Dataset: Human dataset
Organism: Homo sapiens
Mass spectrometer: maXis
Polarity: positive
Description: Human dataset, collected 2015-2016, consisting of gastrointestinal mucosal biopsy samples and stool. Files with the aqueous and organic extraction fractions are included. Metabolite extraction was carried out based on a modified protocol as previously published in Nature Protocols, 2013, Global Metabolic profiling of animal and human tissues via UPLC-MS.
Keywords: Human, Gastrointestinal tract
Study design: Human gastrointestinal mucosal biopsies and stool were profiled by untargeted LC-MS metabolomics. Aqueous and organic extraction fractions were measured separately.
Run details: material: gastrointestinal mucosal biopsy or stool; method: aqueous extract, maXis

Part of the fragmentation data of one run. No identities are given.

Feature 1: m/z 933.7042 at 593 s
{"moz": [635.4566,636.4584,355.2155,337.2050,637.4599,373.2262],
 "h": [999,334,146,129,70,44]}

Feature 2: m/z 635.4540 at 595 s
{"moz": [337.2082,355.2135,635.4509,373.2247,633.4150,338.2125,356.2183,339.2109,374.2269,321.2360],
 "h": [999,773,353,285,207,179,163,96,53,41]}

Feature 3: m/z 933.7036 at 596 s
{"moz": [635.4556,636.4576,355.2149,337.2045,637.4613,373.2252],
 "h": [999,315,150,111,67,49]}

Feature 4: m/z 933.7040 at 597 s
{"moz": [635.4553,636.4578,355.2158,337.2049,637.4626,373.2258,356.2184],
 "h": [999,306,196,126,90,57,35]}

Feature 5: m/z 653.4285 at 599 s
{"moz": [371.1870,373.1865,355.1780,353.1763,215.0577,271.0836,374.1886,653.4230,372.1899,375.1828,357.1733,299.1145,354.1798,651.4265,391.1972,289.0970,356.1795,185.0112,284.0912,217.0528,273.0790,173.0095,170.9953,257.0656,189.0062,337.1796,301.1061,393.1963,285.0955,370.1872,185.0453,369.1811,286.0880,243.0519,339.1802,376.1839],
 "h": [999,899,669,650,403,347,328,290,273,255,231,206,179,168,157,157,157,151,147,117,110,97,88,81,80,77,74,74,70,70,70,66,59,59,57,56]}

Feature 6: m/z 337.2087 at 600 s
{"moz": [337.2042,141.1264,169.0554,109.1002,321.2114,199.0991,151.1488,135.1193,133.0971,149.0287,177.0613,181.0832,187.0608,181.0541,169.1558,217.1128,179.1481,201.1167,253.2477,183.0986,195.1101,155.0382,163.1464,189.0812,237.1375,195.0722,219.1230,239.1059,159.0359,229.1125,263.1481,95.0862,281.2593,151.0552,177.1637,280.2668],
 "h": [999,106,81,74,73,70,60,54,53,53,53,53,52,52,51,51,50,48,48,47,46,45,43,43,41,39,38,37,36,35,35,35,35,33,33,33]}

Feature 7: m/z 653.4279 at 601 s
{"moz": [371.1867,373.1877,355.1782,353.1753,271.0832,653.4276,215.0571,372.1897,299.1143,375.1839,356.1793,374.1891,354.1777,391.1952,289.0950,185.0099,357.1764,284.0895,297.0982,273.0794,337.1774,651.4287,339.1828,173.0114,170.9960,217.0504,285.0968,650.4158,321.2344,283.0870,213.0428,275.0776,158.9947,257.0674,298.1045,272.0904],
 "h": [999,697,601,528,422,275,265,224,196,184,162,153,148,147,122,122,116,108,88,85,85,83,82,78,76,75,74,69,66,62,60,59,58,58,58,56]}

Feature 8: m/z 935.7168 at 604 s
{"moz": [635.4541,636.4568,637.4666,355.2154,337.2046,638.4713,373.2249,343.2210,639.4787,356.2175,338.2069],
 "h": [999,444,421,297,190,124,101,77,55,55,43]}

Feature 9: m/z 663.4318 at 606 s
{"moz": [315.1661,349.2726,663.4313,316.1709,361.2331,383.2278,350.2750,363.2865,363.2266,343.2192,321.2366,362.2368,384.2384,362.2727,148.0738,345.2194,364.2883,364.2295,366.1992,661.4196,273.0766,365.2423,258.1436,367.2181,275.1943,367.1636,344.2253,334.1993,341.2727,623.4813,361.1857,125.1017,371.2536,605.4579,322.2475],
 "h": [999,669,384,235,216,208,200,193,185,122,116,71,69,68,57,52,50,46,43,42,42,40,39,39,35,33,33,32,32,32,32,31,31,30,30]}

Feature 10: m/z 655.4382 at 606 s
{"moz": [373.1865,355.1785,371.1871,271.0839,653.3900,215.0560,375.1850,339.1822,353.1741,337.1803,357.1754,299.1142,354.1812,185.0098,374.1891,372.1895,189.0076,356.1770,321.2354,391.1945,170.9939,284.0905,341.1805,297.0985,203.0205,257.0665,301.1051,289.0909,217.0539,213.0428,255.1072,272.0875,273.0788,158.9940,286.0840,243.0518],
 "h": [999,756,615,466,420,395,375,311,310,301,267,262,249,225,224,215,210,202,200,165,140,138,131,121,121,120,120,118,117,116,115,104,103,99,98,97]}

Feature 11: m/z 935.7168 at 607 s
{"moz": [635.4533,637.4668,636.4554,355.2151,337.2040,638.4709,373.2256,639.4809,343.2199,356.2164,338.2082,339.2168,357.2311],
 "h": [999,567,409,337,197,171,105,105,74,57,46,39,35]}

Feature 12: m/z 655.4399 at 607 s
{"moz": [355.1808,373.1869,371.1866,271.0833,653.4203,299.1145,185.0099,375.1835,337.1809,215.0566,189.0052,372.1896,273.0816,353.1748,374.1893,391.1929,357.1784,655.4332,321.2366,339.1835,199.0249,243.0528,170.9948,257.0651,356.1825,393.1947,284.0912,187.0243,291.0919,354.1841,301.1119,217.0524,297.1007,286.0966,191.0040,298.1058],
 "h": [999,933,735,530,511,428,372,354,326,309,294,293,278,267,252,251,246,225,222,219,164,158,152,146,144,139,124,123,113,110,109,105,103,100,98,98]}

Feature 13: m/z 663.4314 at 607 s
{"moz": [315.1675,349.2724,663.4319,361.2312,363.2879,363.2274,316.1711,383.2283,321.2375,258.1456,293.2105,367.2259,343.2201,623.4672,350.2728,364.2890,345.2202,322.2410,384.2425,661.3789,365.2575,362.2342,661.4412,305.1809,225.0815,497.2972,660.4363,361.2706,366.1955,299.2544,364.2396,365.1777,362.1943,111.1163,275.0738,249.1144],
 "h": [999,700,639,432,336,293,266,248,227,194,179,160,159,155,151,151,126,120,117,112,107,100,98,96,92,90,86,85,84,78,70,70,68,67,67,65]}

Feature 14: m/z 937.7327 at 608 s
{"moz": [637.4684,635.4530,636.4568,355.2147,638.4721,639.4825,337.2046,343.2206,373.2238,357.2285,640.4854,356.2183,338.2080,339.2189,375.2405,344.2254,321.2360,641.4761,374.2292,641.3764],
 "h": [999,851,484,391,382,343,332,278,169,111,106,104,81,63,59,55,50,50,45,31]}

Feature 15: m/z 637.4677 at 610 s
{"moz": [355.2136,337.2039,339.2192,357.2294,373.2254,635.4532,637.4683,356.2162,338.2096,321.2119,343.2218,375.2409,349.2704,340.2210,374.2299,358.2309,322.2162,322.2321,634.4259,361.2318,247.1239,261.1489,167.0667,323.2521],
 "h": [999,693,480,423,310,205,186,180,171,170,157,153,150,98,97,79,56,52,40,37,31,31,30,30]}

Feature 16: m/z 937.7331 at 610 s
{"moz": [637.4681,635.4527,355.2148,636.4554,639.4809,638.4711,337.2034,343.2201,373.2247,357.2283,640.4834,339.2170,356.2169,338.2060,375.2394,374.2286,344.2219],
 "h": [999,950,434,403,398,371,327,260,169,147,120,90,88,79,52,49,39]}

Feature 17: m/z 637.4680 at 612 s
{"moz": [355.2152,337.2039,339.2199,357.2283,373.2241,356.2172,637.4661,321.2086,375.2408,338.2055,635.4531,340.2233,349.2718,343.2220,374.2289,358.2298,322.2111,634.3931,376.2422,341.2074,301.1708,236.1622,337.0995,165.0908,173.0083,299.2597,635.3654,281.2480,357.1760],
 "h": [999,911,643,536,400,275,242,215,185,178,137,109,98,90,90,79,60,55,44,44,42,41,40,39,34,34,32,31,31]}

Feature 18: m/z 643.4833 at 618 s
{"moz": [343.2196,344.2218,345.2340,361.2320,321.2372,340.2234,349.2748,347.2530,339.2167,346.2380,623.4739,359.2117],
 "h": [999,217,168,103,103,62,49,43,41,39,37,36]}

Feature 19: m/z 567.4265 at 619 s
{"moz": [339.2194,355.2134,357.2332,321.2084,337.2011,565.3300,373.2235,340.2214,375.2339,565.2805,411.3594,338.2049,358.2299,174.0674,123.1151,282.2069,359.2502,374.2314,133.0982,356.2145,341.2199,202.0854,355.2622,343.2178,351.2044,108.0865,344.2646,156.0781,215.1727,310.2360,283.2686,124.1264,315.1729,401.1242,273.0754,109.0990],
 "h": [999,888,698,430,397,271,231,230,195,192,184,181,168,157,140,126,118,118,117,117,115,110,110,106,106,98,98,95,95,93,92,91,91,91,89,88]}

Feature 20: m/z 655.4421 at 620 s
{"moz": [355.1813,271.0822,373.1870,371.1860,337.1797,353.1767,339.1822,215.0557,653.3816,655.4423,374.1902,340.1818,185.0128,356.1901,299.1112,357.1789,338.1831,170.9979,273.0750,372.1859,285.0955,203.0201,257.0652,199.0237,336.1697,375.1873,243.0563,354.1797,213.0408,289.0961,284.0880,300.1086,376.1838,217.0544,313.1299,187.0363],
 "h": [999,814,757,559,471,341,333,333,319,301,292,222,213,199,197,188,186,179,166,164,164,156,152,150,149,140,138,129,116,108,106,105,105,102,101,100]}

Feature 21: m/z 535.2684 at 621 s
{"moz": [535.2683,509.2876,476.2527,533.3797,463.2854,507.2728,510.2875,437.2672,520.2449,506.2320,477.2641,462.2355,321.2377,461.2393,522.2595,317.1738,494.2635,532.3562,353.2477,492.2472,449.2671,464.2840,508.2754,449.2295,475.2443,478.2668,448.2381,435.2568,239.1593,183.1174,464.2503,275.1877,514.3717,231.2019,337.1996,281.1724],
 "h": [999,54,39,32,29,23,22,21,19,18,14,13,13,13,12,11,11,10,9,9,9,9,8,8,7,7,7,7,7,6,6,6,6,6,6,6]}

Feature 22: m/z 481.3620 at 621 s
{"moz": [481.3623,479.3478,179.0685,397.3042,451.3524,95.0875,165.0925,105.0726,479.3047,319.2582,121.0997,166.0945,321.2399,300.1954,130.0671,151.0803,452.3666,255.2118,180.0775,320.2696,182.0767,386.2187,147.1253,375.2158,321.2770,314.2098,329.1325,120.0519,127.0818,463.3371,120.0846,257.1972,153.0694,224.1451,145.1285,150.0412],
 "h": [999,204,107,107,75,71,69,61,59,54,53,52,49,47,46,46,45,42,42,40,39,39,38,36,35,34,34,32,32,32,32,31,31,31,31,31]}

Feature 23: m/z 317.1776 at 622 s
{"moz": [317.1770,141.1273,165.0943,96.1012,181.0480,105.0016,111.9865,281.2446,153.0238,161.0929,259.0978,209.0845,253.2538,149.1357,245.1018,123.1185,261.1092,199.0706,154.0302,70.9327,160.0539,182.0606,135.0484,177.1266,163.1460,168.0523,237.1863,109.0979,137.0289,239.0922,262.2210,97.0694,131.0231,170.1200,171.0361,214.1785],
 "h": [999,133,105,92,75,74,68,68,67,65,64,64,63,62,59,59,57,56,48,47,47,47,47,47,45,45,45,44,44,43,43,42,42,42,42,41]}

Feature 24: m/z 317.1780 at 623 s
{"moz": [317.1773,141.1241,257.1059,107.0817,95.0889,205.0879,91.0538,185.0479,223.1124,315.1807,128.9884,122.0862,131.0939,296.2360,215.0795,269.3001,254.2527,110.9761,153.0214,135.1155,152.1131,159.1276,197.0540,223.0867,97.9813,161.0677,190.0500,137.1289,161.1315,266.1090,279.2420,259.1042,120.0235,137.0261,146.0410,149.1372],
 "h": [999,141,138,120,115,101,95,91,84,81,80,78,77,76,75,75,74,72,71,70,70,70,69,69,68,68,68,67,67,67,67,66,65,65,65,65]}

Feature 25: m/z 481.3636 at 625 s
{"moz": [481.3624,165.0908,479.3470,398.3095,173.1280,159.1190,189.1639,319.2603,166.0950,175.1461,321.2729,205.1581,357.2334,177.1652,177.0884,357.2729,461.3398,149.0944,217.1244,167.0701,187.1419,397.3033,96.0056,158.1136,387.2009,339.2267,205.0879,278.7449,355.2328,451.3437,200.1531,331.2516,150.0875,191.1026,201.1630,141.1215],
 "h": [999,487,193,178,171,148,138,134,125,108,104,102,100,99,97,96,96,94,93,92,91,87,80,74,70,70,68,67,67,67,66,66,65,64,64,63]}

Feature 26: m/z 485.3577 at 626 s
{"moz": [485.3550,321.2729,189.1666,483.3387,483.3726,160.0755,357.1898,322.2949,119.0872,203.1787,208.1015,483.2839,355.2216,159.1173,482.3737,117.0723,169.1661,137.0517,171.1179,193.0930,197.1877,226.1907,180.1016,203.1033,162.0871,187.1488,239.1765,245.1942,153.0349,339.2106,237.1556,283.1146,317.1959,321.2050,177.0815,211.0762],
 "h": [999,130,119,100,89,88,55,54,51,50,50,45,43,43,43,41,40,40,38,37,37,37,37,37,36,35,34,34,34,34,33,33,33,33,33,33]}

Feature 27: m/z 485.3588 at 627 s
{"moz": [485.3556,483.3810,482.3657,137.1333,187.1462,189.1601,483.3459,95.0869,107.0793,215.0572,412.3354,121.1048,321.2769,337.1764,225.1764,234.2043,140.1138,144.0827,271.0929,290.2177,403.2998,483.2901,201.0213,373.3544,179.1387,344.1762,129.0683,153.0350,176.1216,141.0948,246.1563,263.1694,237.1189,325.1729,410.3405,119.0860],
 "h": [999,121,106,78,73,72,70,67,67,67,66,63,60,59,56,54,53,53,51,51,49,49,49,48,47,47,46,46,46,46,46,46,45,44,44,44]}

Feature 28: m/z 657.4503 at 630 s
{"moz": [355.1794,271.0831,373.1866,215.0576,339.1841,299.1133,375.1871,357.1785,655.4318,337.1806,321.2368,356.1914,243.0558,217.0480,189.0061,341.1817,199.0239,376.1825,301.1112,241.0735,354.1720,169.0562,338.1822,374.1914,300.1135,273.0792,285.0933,353.1766,340.1825,170.9952,185.0130,187.0055,377.1785,391.1880,272.0868,213.0384],
 "h": [999,874,830,639,596,529,526,488,410,394,369,361,327,323,291,290,265,254,250,248,248,247,242,239,233,223,221,217,214,208,198,181,172,170,168,166]}

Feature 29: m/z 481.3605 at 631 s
{"moz": [481.3633,479.3387,165.0905,191.1016,179.0729,109.1012,219.1498,451.3542,161.1308,478.2924,463.3531,397.3046,151.0767,147.1197,201.1648,337.2014,339.2243,357.2233,421.2895,430.3555,166.0871,177.1626,374.2163,124.0534,153.1581,281.0925,181.0899,231.2261,243.1791,285.1175,121.0967,156.1031,200.0828,377.2562,211.1313,245.0697],
 "h": [999,165,114,113,105,101,99,93,87,86,85,84,83,80,79,71,71,71,68,68,66,65,64,61,60,59,59,59,59,59,58,58,58,58,56,56]}

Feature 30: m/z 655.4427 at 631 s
{"moz": [373.1891,355.1818,271.0830,371.1858,353.1718,215.0585,374.1921,299.1142,375.1818,339.1803,653.4023,189.0030,337.1770,655.4374,301.1143,185.0120,257.0656,357.1785,285.0946,217.0580,372.1898,289.0945,321.2328,273.0781,335.1789,272.0852,243.0515,652.5008,174.9896,173.0067,637.4442,335.1583,297.1020,283.0888,284.0894,199.0226],
 "h": [999,919,744,628,526,496,475,473,453,452,422,408,320,302,282,265,258,249,223,218,218,213,209,207,205,204,202,198,194,188,186,181,180,172,168,167]}

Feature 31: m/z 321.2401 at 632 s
{"moz": [321.2379,95.0866,139.1106,97.1028,117.0681,133.1071,167.1412,111.0787,177.1612,213.1344,149.1313,91.0586,185.1295,307.2640,151.1148,201.1109,164.9376,291.1897,301.1955,121.1045,123.1176,250.1588,251.1261,109.0015,265.2565,134.0121,139.1497,210.1205,129.9812,214.1787,216.0585,119.0883,194.1427,215.1075,164.0544,181.0739],
 "h": [999,204,182,168,168,151,135,123,123,120,117,115,115,115,110,110,108,105,105,104,104,102,102,100,100,99,99,99,97,97,97,95,95,95,94,94]}

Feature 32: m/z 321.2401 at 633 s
{"moz": [321.2390,95.0875,181.0525,109.0998,149.1298,105.0731,111.1165,121.1039,139.1176,149.0629,165.0961,120.0891,267.1703,311.1956,96.0955,272.1886,139.1474,205.2164,222.1475,265.2576,98.9768,180.1138,292.2319,151.0474,179.1402,319.3000,151.1208,317.1805,123.0801,165.1600,211.2066,278.2105,313.1879,109.0680,153.1297,230.1501],
 "h": [999,188,171,168,156,114,102,102,102,102,102,100,100,99,97,97,96,96,96,96,94,92,92,91,91,91,89,88,86,86,86,86,86,85,85,85]}

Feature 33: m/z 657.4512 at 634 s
{"moz": [355.1794,321.2380,271.0836,299.1141,339.1810,375.1862,373.1873,185.0109,241.0704,357.1798,359.1963,337.1784,284.0915,301.1054,374.1877,340.1776,285.0952,217.0485,341.1795,653.4149,172.9970,215.0572,655.4229,360.2558,372.1778,289.0905,273.0760,173.0294,300.1227,336.1793,237.1143,199.0275,391.1948,393.2049,253.0781,132.0747],
 "h": [999,842,816,709,645,629,581,560,483,468,439,416,395,375,368,366,334,309,295,283,279,270,258,244,235,229,228,226,220,219,217,213,213,206,204,203]}

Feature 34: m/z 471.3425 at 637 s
{"moz": [471.3399,357.2182,311.1850,321.2082,337.2080,175.1492,373.2338,409.3414,355.2111,322.2067,245.2256,189.1586,141.1287,332.6878,317.1839,119.0901,142.1305,121.0637,187.0243,214.9631,261.2616,357.2878,139.0712,141.0909,157.1492,158.0261,338.2094,277.2057,321.2354,411.4581,121.1007,413.9405,143.1383,165.0846,199.1100,243.2009],
 "h": [999,228,195,183,166,163,149,143,140,134,125,113,104,104,103,101,101,100,100,100,98,98,97,97,97,97,97,95,95,95,94,94,92,92,92,92]}

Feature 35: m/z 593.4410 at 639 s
{"moz": [355.2129,337.2047,339.2168,357.2303,373.2257,470.2614,321.2083,277.2143,299.2591,180.1006,338.2027,107.0858,358.2333,340.2207,181.1215,345.1761,356.2153,293.1785,375.2385,460.3463,591.4201,322.2354,295.1854,279.2276,533.2532,119.0835,471.2582,163.1138,189.1682,193.1261,591.4032,291.2312,374.2255,135.1142,259.2128,175.1459],
 "h": [999,628,593,509,352,299,280,247,229,224,211,210,203,190,188,181,180,174,155,144,138,136,130,127,126,122,119,116,116,113,108,106,103,102,102,101]}

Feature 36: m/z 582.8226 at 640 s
{"moz": [582.8235,558.0164,526.7882,526.2833,337.2094,339.2233,357.2341,537.2862,397.7039,403.2198,565.3806,303.1680,417.7212,376.6961,340.2199,538.2795,311.2079,355.2101,359.2553,333.1924,441.2922,359.7107,432.7248,560.3323,486.2773,373.2416,460.2525,284.2307,403.7155,159.1155,207.1013,215.1058,494.7577,550.8263,268.1811,360.2166],
 "h": [999,386,375,366,364,307,300,276,234,230,213,210,210,208,197,182,177,177,177,175,171,169,169,169,166,164,164,162,160,153,151,151,151,151,149,149]}

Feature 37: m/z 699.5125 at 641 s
{"moz": [401.2638,321.2382,402.2681,322.2425,403.2693,125.0222,405.2966],
 "h": [999,302,277,75,56,36,31]}

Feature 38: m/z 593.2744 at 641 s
{"moz": [593.2737,533.2511,534.2547,337.2080,339.2181,355.2129,357.2288,535.2650,321.2100,460.2235,565.2761,505.2216,447.2164,461.2253,95.0858,431.1874,564.2225,375.2394,373.2231,277.2144,470.2628,303.1649,356.2251,555.4384,462.2397,180.1002,575.2560,281.2419,507.2296,473.2172,579.2418,433.3306,149.1317,345.1775,293.1793,448.2159],
 "h": [999,227,74,69,45,42,31,31,31,30,27,24,22,22,22,19,17,17,16,15,15,14,14,13,12,11,10,10,10,10,10,9,9,9,9,9]}

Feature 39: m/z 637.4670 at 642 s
{"moz": [355.2154,337.2032,373.2251,339.2184,635.4514,356.2155,637.4635,357.2300,343.2208,338.2080,321.2080,375.2415,374.2302,167.0721,385.2206,193.0846,337.1158,605.4147,321.2401,361.2152,180.1066,227.0396,634.4070,299.1249,578.3587,337.3612,340.2232,349.2792,334.1547,313.1112,311.1948,341.1824,617.4150,485.3238,355.1642,322.2446],
 "h": [999,876,388,307,267,233,209,204,193,179,138,133,83,77,67,66,64,57,54,50,49,49,46,44,43,43,43,43,42,41,38,38,35,35,34,33]}

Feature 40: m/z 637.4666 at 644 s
{"moz": [355.2141,337.2042,373.2231,339.2186,343.2196,357.2269,637.4604,338.2057,356.2152,321.2144,635.4550,340.2214,374.2282,634.3990,358.2348,375.2368,317.1709,337.1633,391.2384,634.9055,345.2031,353.1870,359.1972,634.4641,621.4554,131.0496,316.8398,395.2414,460.2929,531.3051,205.0821,235.0988,207.1295,335.1552,399.2769,506.3339],
 "h": [999,906,421,364,345,299,255,234,234,169,165,120,102,97,77,74,60,59,59,57,56,54,52,48,47,47,44,44,44,44,43,43,42,42,42,42]}
